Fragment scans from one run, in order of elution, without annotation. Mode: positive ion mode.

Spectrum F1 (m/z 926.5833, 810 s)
Ion m/z | Relative intensity (%)
86.0970 | 16
124.9999 | 8
184.0732 | 100
732.5533 | 23
733.5563 | 4

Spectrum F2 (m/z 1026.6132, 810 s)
Ion m/z | Relative intensity (%)
86.0970 | 20
125.0000 | 10
184.0733 | 100
832.5842 | 33
833.5888 | 7

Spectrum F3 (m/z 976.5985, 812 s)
Ion m/z | Relative intensity (%)
86.0970 | 17
124.9999 | 10
184.0732 | 100
782.5687 | 29
783.5717 | 5

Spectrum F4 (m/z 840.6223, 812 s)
Ion m/z | Relative intensity (%)
86.0970 | 15
124.9999 | 8
184.0733 | 100
782.5698 | 14

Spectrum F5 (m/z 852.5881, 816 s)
Ion m/z | Relative intensity (%)
86.0969 | 17
124.9998 | 10
184.0732 | 100
852.5864 | 13

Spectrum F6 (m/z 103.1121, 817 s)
Ion m/z | Relative intensity (%)
53.0031 | 49
53.9983 | 4
58.0659 | 10
59.0499 | 7
60.0452 | 16
60.0532 | 6
61.0292 | 100
67.9898 | 4
74.0971 | 18

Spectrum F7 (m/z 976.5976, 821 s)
Ion m/z | Relative intensity (%)
86.0969 | 16
124.9998 | 9
184.0731 | 100
782.5685 | 29
783.5716 | 6

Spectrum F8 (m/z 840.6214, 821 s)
Ion m/z | Relative intensity (%)
86.0970 | 16
124.9998 | 8
184.0731 | 100
782.5684 | 15

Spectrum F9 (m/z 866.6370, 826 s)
Ion m/z | Relative intensity (%)
86.0970 | 15
124.9999 | 7
184.0732 | 100
651.5340 | 5
808.5849 | 18

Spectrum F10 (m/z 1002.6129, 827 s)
Ion m/z | Relative intensity (%)
86.0969 | 18
124.9998 | 11
184.0731 | 100
808.5837 | 30
809.5903 | 6

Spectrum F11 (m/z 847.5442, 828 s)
Ion m/z | Relative intensity (%)
71.0736 | 14
86.0970 | 100
87.1004 | 5
162.9555 | 74
184.0728 | 33
222.0135 | 6
371.1811 | 4
689.4197 | 5
787.4678 | 44
788.4708 | 31
847.5471 | 77

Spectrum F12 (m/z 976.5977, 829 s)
Ion m/z | Relative intensity (%)
86.0969 | 17
124.9998 | 10
184.0731 | 100
782.5682 | 29
783.5717 | 6

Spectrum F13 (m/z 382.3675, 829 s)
Ion m/z | Relative intensity (%)
57.0706 | 8
74.0606 | 5
92.0226 | 14
282.3150 | 100
283.3195 | 9
312.3260 | 9
340.3567 | 23
382.3666 | 58

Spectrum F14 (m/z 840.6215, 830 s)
Ion m/z | Relative intensity (%)
86.0970 | 16
124.9998 | 8
184.0732 | 100
782.5685 | 20

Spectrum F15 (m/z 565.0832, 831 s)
Ion m/z | Relative intensity (%)
116.9681 | 57
195.0360 | 100
196.0398 | 5
268.9496 | 6
310.9969 | 6
329.0071 | 10
371.0540 | 68

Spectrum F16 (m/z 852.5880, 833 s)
Ion m/z | Relative intensity (%)
86.0970 | 19
124.9999 | 10
184.0732 | 100
852.5867 | 12

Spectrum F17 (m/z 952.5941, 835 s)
Ion m/z | Relative intensity (%)
86.0970 | 16
125.0000 | 9
184.0733 | 100
758.5690 | 26
759.5722 | 5

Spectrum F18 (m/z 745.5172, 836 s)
Ion m/z | Relative intensity (%)
86.0971 | 18
125.0000 | 9
149.0960 | 20
165.0905 | 9
184.0732 | 88
185.0772 | 12
186.0775 | 5
253.0988 | 5
287.1386 | 5
299.1027 | 6
713.4882 | 100
714.4916 | 19

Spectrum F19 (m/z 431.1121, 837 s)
Ion m/z | Relative intensity (%)
116.9682 | 100
134.9783 | 5
165.0907 | 12
195.0359 | 94
237.0827 | 90

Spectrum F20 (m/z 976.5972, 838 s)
Ion m/z | Relative intensity (%)
86.0969 | 17
124.9998 | 9
184.0731 | 100
782.5678 | 30
783.5689 | 7

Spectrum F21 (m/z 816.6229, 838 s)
Ion m/z | Relative intensity (%)
86.0969 | 16
124.9999 | 8
184.0732 | 100
758.5687 | 14

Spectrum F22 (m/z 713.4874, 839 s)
Ion m/z | Relative intensity (%)
57.0703 | 4
149.0958 | 8
165.0909 | 10
184.0728 | 11
225.0783 | 9
232.1496 | 4
241.0966 | 10
243.1121 | 8
256.1195 | 5
283.1079 | 31
284.1153 | 8
285.1231 | 8
325.1989 | 5
334.2899 | 5
387.1641 | 5
419.1916 | 6
435.1897 | 17
447.1913 | 50
527.4678 | 5
598.4550 | 6
713.4876 | 100

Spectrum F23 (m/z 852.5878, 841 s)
Ion m/z | Relative intensity (%)
86.0970 | 18
125.0000 | 10
184.0733 | 100
852.5904 | 11

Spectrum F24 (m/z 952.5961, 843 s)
Ion m/z | Relative intensity (%)
86.0970 | 16
124.9999 | 9
184.0732 | 100
758.5689 | 26
759.5728 | 5

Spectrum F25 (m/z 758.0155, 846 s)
Ion m/z | Relative intensity (%)
86.0970 | 17
124.9999 | 9
184.0732 | 100

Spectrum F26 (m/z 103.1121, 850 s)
Ion m/z | Relative intensity (%)
53.0031 | 40
58.0659 | 4
59.0499 | 6
60.0453 | 17
60.0532 | 7
61.0292 | 100
74.0971 | 5
92.0199 | 5

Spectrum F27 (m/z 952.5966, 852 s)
Ion m/z | Relative intensity (%)
86.0970 | 16
124.9999 | 9
184.0732 | 100
758.5686 | 27
759.5710 | 5

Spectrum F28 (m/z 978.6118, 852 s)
Ion m/z | Relative intensity (%)
86.0970 | 16
124.9999 | 10
184.0731 | 100
784.5840 | 27
785.5870 | 5

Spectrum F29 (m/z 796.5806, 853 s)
Ion m/z | Relative intensity (%)
60.0815 | 4
86.0969 | 20
124.9998 | 11
184.0731 | 100
185.0767 | 5
796.5870 | 7

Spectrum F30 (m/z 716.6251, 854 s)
Ion m/z | Relative intensity (%)
86.0969 | 6
116.9681 | 13
184.0732 | 40
195.0359 | 12
237.0826 | 12
480.5499 | 100
481.5533 | 14

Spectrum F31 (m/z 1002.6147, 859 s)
Ion m/z | Relative intensity (%)
86.0970 | 18
124.9999 | 10
184.0732 | 100
808.5842 | 30
809.5876 | 5

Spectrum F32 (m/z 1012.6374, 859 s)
Ion m/z | Relative intensity (%)
86.0970 | 15
124.9997 | 9
184.0733 | 100
818.6058 | 29
819.6090 | 7

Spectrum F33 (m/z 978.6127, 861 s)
Ion m/z | Relative intensity (%)
86.0969 | 16
124.9998 | 9
184.0731 | 100
784.5838 | 27
785.5872 | 6

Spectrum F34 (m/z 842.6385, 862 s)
Ion m/z | Relative intensity (%)
86.0970 | 15
124.9999 | 8
184.0732 | 100
784.5853 | 15

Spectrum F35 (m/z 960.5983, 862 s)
Ion m/z | Relative intensity (%)
86.0970 | 18
124.9998 | 9
184.0732 | 100
766.5734 | 28
767.5777 | 6

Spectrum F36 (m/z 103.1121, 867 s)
Ion m/z | Relative intensity (%)
53.0031 | 40
58.0660 | 9
59.0499 | 10
60.0452 | 18
60.0532 | 10
61.0292 | 100
67.9898 | 4
74.0971 | 20
84.0813 | 4
92.0205 | 4

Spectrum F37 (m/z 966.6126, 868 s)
Ion m/z | Relative intensity (%)
86.0969 | 16
124.9998 | 9
184.0731 | 100
185.0768 | 4
772.5839 | 27
773.5853 | 5

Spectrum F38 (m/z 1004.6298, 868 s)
Ion m/z | Relative intensity (%)
86.0969 | 16
124.9998 | 10
184.0731 | 100
810.5996 | 31
811.6030 | 6

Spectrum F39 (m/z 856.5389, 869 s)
Ion m/z | Relative intensity (%)
86.0970 | 21
124.9999 | 11
184.0733 | 100
185.0768 | 6
856.5388 | 8

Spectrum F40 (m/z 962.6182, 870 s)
Ion m/z | Relative intensity (%)
86.0969 | 17
124.9998 | 10
184.0731 | 100
768.5893 | 25
769.5931 | 6

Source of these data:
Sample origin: Homo sapiens
Acquired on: Q-Exactive MS
Study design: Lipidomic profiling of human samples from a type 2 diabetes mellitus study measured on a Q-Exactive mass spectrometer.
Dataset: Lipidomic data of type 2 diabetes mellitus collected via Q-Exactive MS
